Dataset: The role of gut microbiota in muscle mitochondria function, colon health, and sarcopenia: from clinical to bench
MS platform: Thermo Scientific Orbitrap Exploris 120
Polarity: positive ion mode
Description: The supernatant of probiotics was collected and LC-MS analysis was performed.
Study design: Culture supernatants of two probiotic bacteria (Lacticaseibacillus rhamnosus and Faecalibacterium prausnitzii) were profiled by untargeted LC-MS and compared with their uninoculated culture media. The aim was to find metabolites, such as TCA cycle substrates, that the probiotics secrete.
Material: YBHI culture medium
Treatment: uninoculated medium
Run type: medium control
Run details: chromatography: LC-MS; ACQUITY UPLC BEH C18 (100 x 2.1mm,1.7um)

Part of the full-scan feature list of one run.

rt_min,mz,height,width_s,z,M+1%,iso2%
3.70,1026.0,3.5e5,5,-,-,-
3.70,529.2,3.1e5,5,-,-,-
3.70,427.2,2.6e5,10,-,-,-
3.70,498.3,2.5e5,8,-,-,-
3.70,191.1,2.4e5,3,-,-,-
3.71,835.4,2.8e6,5,1,49,-
3.71,423.2,2.8e6,8,-,-,-
3.71,774.4,1.9e6,3,-,-,-
3.71,661.3,1.8e6,5,1,27,-
3.71,301.1,1.7e6,3,-,-,-
3.71,690.7,1.3e6,4,-,-,-
3.71,589.4,1.2e6,3,-,-,-
3.71,218.1,1.2e6,3,-,-,-
3.71,228.2,1.0e6,5,-,-,-
3.71,636.1,9.3e5,3,-,-,-
3.71,112.1,7.6e5,7,-,-,-
3.71,401.2,7.1e5,6,-,-,-
3.71,834.4,6.1e5,6,-,-,-
3.71,538.3,5.7e5,3,-,-,-
3.71,811.9,5.5e5,3,-,-,-
3.71,683.3,5.4e5,5,-,-,-
3.71,483.2,5.1e5,3,-,-,-
3.71,495.2,4.8e5,6,-,-,-
3.71,584.4,4.3e5,9,-,-,-
3.71,469.2,3.5e5,9,-,-,-
3.71,852.4,3.1e5,3,-,-,-
3.72,472.2,2.6e6,5,-,-,-
3.72,925.6,2.5e6,4,-,-,-
3.72,568.3,1.9e6,5,1,34,-
3.72,513.2,1.4e6,4,-,-,-
3.72,613.1,1.2e6,3,-,-,-
3.72,650.4,1.1e6,3,1,19,-
3.72,578.2,9.3e5,5,-,-,-
3.72,387.2,9.3e5,5,-,-,-
3.72,1035.0,9.0e5,5,1,90,-
3.72,225.1,7.6e5,3,-,-,-
3.72,691.0,7.4e5,5,-,-,-
3.72,494.2,6.5e5,3,-,-,-
3.72,435.2,6.5e5,9,-,-,-
3.72,557.3,6.2e5,5,-,-,-
3.72,830.4,5.2e5,5,1,60,-
3.72,769.9,5.0e5,3,1,68,-
3.72,1082.5,4.9e5,3,1,83,-
3.72,743.4,4.0e5,3,-,-,-
3.72,1094.1,2.9e5,7,-,-,-
3.72,673.4,2.7e5,6,-,-,-
3.74,190.1,3.5e6,3,-,-,-
3.74,402.2,2.5e6,3,-,-,-
3.74,173.1,2.5e6,3,-,-,-
3.74,687.8,1.1e6,3,-,-,-
3.74,650.9,8.1e5,4,-,-,-
3.74,636.2,5.0e5,4,-,-,-
3.74,835.0,3.2e5,7,-,-,-
3.74,765.4,2.6e5,3,-,-,-
3.75,691.4,2.0e6,5,1,24,-
3.75,450.3,1.9e6,5,-,-,-
3.75,227.1,1.6e6,3,-,-,-
3.75,468.2,1.3e6,3,-,-,-
3.75,245.1,1.1e6,3,-,-,-
3.75,503.3,9.6e5,3,-,-,-
3.75,890.4,8.4e5,3,1,59,-
3.75,760.4,6.8e5,5,-,-,-
3.75,773.4,6.2e5,4,-,-,-
3.75,702.9,3.4e5,4,-,-,-
3.76,278.2,2.8e6,3,-,-,-
3.76,570.2,1.9e6,4,-,-,-
3.76,388.3,1.7e6,3,-,-,-
3.76,223.6,1.6e6,4,-,-,-
3.76,691.9,1.2e6,3,-,-,-
3.76,283.0,1.2e6,3,-,-,-
3.76,590.1,1.2e6,3,-,-,-
3.76,533.2,1.1e6,3,-,-,-
3.76,632.8,9.6e5,3,-,-,-
3.76,770.3,8.5e5,3,-,-,-
3.76,623.3,6.8e5,3,-,-,-
3.76,902.4,5.1e5,5,-,-,-
3.76,224.1,4.4e5,5,-,-,-
3.76,548.3,4.3e5,7,-,-,-
3.76,590.8,3.5e5,3,-,-,-
3.76,663.3,3.0e5,8,-,-,-
3.76,484.2,3.0e5,10,-,-,-
3.76,559.3,2.9e5,5,-,-,-
3.76,807.4,2.6e5,3,-,-,-
3.77,83.2,2.7e6,4,-,-,-
3.77,574.2,2.3e6,3,-,-,-
3.77,373.2,1.6e6,5,-,-,-
3.77,343.1,1.6e6,2,-,-,-
3.77,428.3,1.2e6,6,-,-,-
3.77,374.7,1.1e6,4,-,-,-
3.77,614.4,1.1e6,3,-,-,-
3.77,83.3,1.0e6,4,-,-,-
3.77,556.3,9.4e5,6,-,-,-
3.77,463.2,8.1e5,5,-,-,-
3.77,421.2,7.8e5,4,-,-,-
3.77,633.3,6.8e5,7,-,-,-
3.77,379.2,4.5e5,7,-,-,-
3.77,893.5,3.8e5,5,-,-,-
3.78,451.2,2.0e6,4,-,-,-
3.78,659.3,1.5e6,3,-,-,-
3.78,613.3,1.2e6,3,1,37,-
